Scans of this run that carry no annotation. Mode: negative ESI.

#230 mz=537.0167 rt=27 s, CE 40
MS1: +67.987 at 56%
x=51.897 y=12
x=59.013 y=80
x=95.854 y=14
x=127.000 y=82
x=141.016 y=100
x=209.003 y=20
x=211.965 y=13
x=291.009 y=17
x=297.818 y=11
x=301.809 y=29
x=443.529 y=13

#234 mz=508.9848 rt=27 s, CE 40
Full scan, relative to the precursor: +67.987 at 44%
x=59.013 y=64
x=112.984 y=64
x=112.992 y=22
x=127.000 y=100
x=141.015 y=52
x=220.761 y=21
x=254.103 y=24
x=289.765 y=22
x=301.784 y=39
x=431.383 y=25

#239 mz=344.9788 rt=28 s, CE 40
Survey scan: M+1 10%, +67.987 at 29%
x=51.037 y=15
x=59.013 y=40
x=87.008 y=18
x=112.984 y=97
x=127.000 y=100
x=250.785 y=14
x=301.797 y=37

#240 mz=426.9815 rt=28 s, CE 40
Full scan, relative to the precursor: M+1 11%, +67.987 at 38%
x=59.012 y=41
x=112.985 y=80
x=127.000 y=100
x=141.016 y=42
x=229.948 y=20
x=234.936 y=20
x=307.370 y=21

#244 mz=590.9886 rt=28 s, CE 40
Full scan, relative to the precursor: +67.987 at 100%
x=59.013 y=52
x=112.984 y=43
x=127.000 y=100
x=258.852 y=22
x=276.992 y=31
x=301.782 y=42
x=380.432 y=23
x=430.720 y=23

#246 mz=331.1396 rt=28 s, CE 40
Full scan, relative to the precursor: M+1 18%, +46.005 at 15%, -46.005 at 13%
x=57.034 y=30
x=59.013 y=100
x=61.938 y=35
x=87.008 y=45
x=108.982 y=31
x=112.068 y=33
x=112.984 y=90
x=127.001 y=74

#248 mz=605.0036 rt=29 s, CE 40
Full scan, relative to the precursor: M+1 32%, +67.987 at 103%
x=59.013 y=40
x=96.893 y=28
x=112.984 y=29
x=127.001 y=100
x=141.016 y=77
x=301.803 y=70
x=422.288 y=34
x=511.371 y=36

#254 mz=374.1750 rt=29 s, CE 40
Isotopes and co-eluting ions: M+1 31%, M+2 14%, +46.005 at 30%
x=59.013 y=31
x=67.009 y=26
x=99.055 y=43
x=169.098 y=56
x=189.070 y=93
x=301.794 y=74
x=374.176 y=100

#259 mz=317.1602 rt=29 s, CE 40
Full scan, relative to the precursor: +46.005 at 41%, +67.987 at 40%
x=57.033 y=90
x=59.013 y=70
x=87.007 y=61
x=99.044 y=100
x=232.281 y=33
x=301.798 y=46
x=317.159 y=57

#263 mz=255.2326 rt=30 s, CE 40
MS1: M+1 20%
x=211.169 y=3
x=255.233 y=100

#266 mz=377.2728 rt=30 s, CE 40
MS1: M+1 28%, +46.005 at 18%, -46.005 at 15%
x=59.012 y=77
x=215.014 y=100
x=259.228 y=83
x=342.215 y=85

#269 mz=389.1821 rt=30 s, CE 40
x=59.013 y=100
x=92.915 y=34
x=126.856 y=36
x=148.911 y=37
x=197.898 y=39
x=301.792 y=80

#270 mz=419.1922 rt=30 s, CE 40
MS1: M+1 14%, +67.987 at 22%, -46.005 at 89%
x=54.338 y=46
x=61.732 y=49
x=66.039 y=51
x=66.835 y=45
x=74.404 y=49
x=102.618 y=46
x=106.069 y=49
x=116.721 y=50
x=286.552 y=53
x=301.790 y=100

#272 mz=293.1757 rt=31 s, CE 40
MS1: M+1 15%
x=71.013 y=6
x=85.105 y=2
x=136.088 y=7
x=177.092 y=4
x=192.115 y=10
x=193.158 y=12
x=205.124 y=5
x=220.146 y=53
x=221.154 y=100
x=236.105 y=69
x=249.188 y=3
x=293.177 y=16

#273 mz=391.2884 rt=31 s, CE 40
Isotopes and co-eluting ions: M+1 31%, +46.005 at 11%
x=59.012 y=100
x=123.086 y=7
x=287.070 y=7
x=301.781 y=8
x=309.172 y=6

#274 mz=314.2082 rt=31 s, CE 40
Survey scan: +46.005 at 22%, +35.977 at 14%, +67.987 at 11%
x=53.034 y=43
x=129.102 y=100
x=152.070 y=43
x=160.980 y=48
x=238.193 y=74
x=248.185 y=47
x=301.799 y=62
x=314.206 y=97

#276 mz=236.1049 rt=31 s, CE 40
x=60.954 y=7
x=148.051 y=11
x=177.091 y=40
x=183.102 y=7
x=192.115 y=32
x=218.095 y=9
x=236.105 y=100

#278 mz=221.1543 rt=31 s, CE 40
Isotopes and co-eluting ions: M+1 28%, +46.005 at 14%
x=59.013 y=6
x=149.096 y=4
x=151.927 y=2
x=177.128 y=2
x=211.753 y=3
x=221.154 y=100

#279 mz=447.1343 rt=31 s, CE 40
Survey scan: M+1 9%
x=78.958 y=27
x=149.000 y=9
x=198.822 y=9
x=204.068 y=10
x=301.794 y=15
x=447.134 y=100

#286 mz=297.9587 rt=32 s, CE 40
x=77.964 y=100
x=120.057 y=7
x=136.122 y=6
x=151.915 y=6
x=184.043 y=9
x=191.245 y=7
x=297.959 y=55

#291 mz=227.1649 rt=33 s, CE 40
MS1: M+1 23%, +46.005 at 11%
x=79.020 y=6
x=101.920 y=6
x=227.165 y=100

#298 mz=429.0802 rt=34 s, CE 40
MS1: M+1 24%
x=55.913 y=6
x=93.034 y=20
x=180.979 y=7
x=243.080 y=13
x=271.077 y=100
x=272.086 y=19
x=301.796 y=10
x=429.080 y=44

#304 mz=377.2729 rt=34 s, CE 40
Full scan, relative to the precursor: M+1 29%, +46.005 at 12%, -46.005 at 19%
x=70.236 y=47
x=111.363 y=51
x=143.998 y=48
x=181.087 y=43
x=227.495 y=44
x=301.798 y=100

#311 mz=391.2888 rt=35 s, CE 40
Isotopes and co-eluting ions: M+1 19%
x=59.013 y=100
x=83.903 y=5
x=116.034 y=4
x=198.906 y=5
x=210.846 y=4
x=223.918 y=4
x=276.826 y=5
x=301.783 y=7
x=301.815 y=5
x=310.884 y=5
x=353.393 y=5

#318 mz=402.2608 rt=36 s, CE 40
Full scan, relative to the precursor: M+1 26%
x=61.987 y=100
x=102.662 y=4
x=105.610 y=4
x=138.646 y=4
x=181.631 y=5
x=301.806 y=7
x=361.271 y=5

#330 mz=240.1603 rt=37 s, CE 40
x=149.830 y=18
x=196.141 y=17
x=196.170 y=31
x=240.160 y=100

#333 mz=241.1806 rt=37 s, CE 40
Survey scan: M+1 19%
x=51.852 y=9
x=61.179 y=11
x=68.576 y=11
x=111.787 y=10
x=112.781 y=11
x=121.469 y=12
x=241.181 y=100

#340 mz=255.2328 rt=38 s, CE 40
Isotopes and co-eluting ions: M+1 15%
x=154.946 y=1
x=255.233 y=100

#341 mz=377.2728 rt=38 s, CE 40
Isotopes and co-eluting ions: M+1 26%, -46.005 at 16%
x=57.488 y=53
x=72.641 y=63
x=88.815 y=51
x=122.963 y=64
x=163.538 y=62
x=301.785 y=100

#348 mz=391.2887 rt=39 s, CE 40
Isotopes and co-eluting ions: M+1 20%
x=59.013 y=100
x=196.159 y=4
x=226.869 y=5
x=247.279 y=4
x=260.817 y=4
x=301.773 y=5
x=301.804 y=6
x=311.900 y=5

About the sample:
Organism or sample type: Homo sapiens
MS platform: Thermo Q Exactive HF hybrid Orbitrap
Run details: treatment: mock infection (DMEM only); material: A549 cells; strain: A549; time: 4 days
Title: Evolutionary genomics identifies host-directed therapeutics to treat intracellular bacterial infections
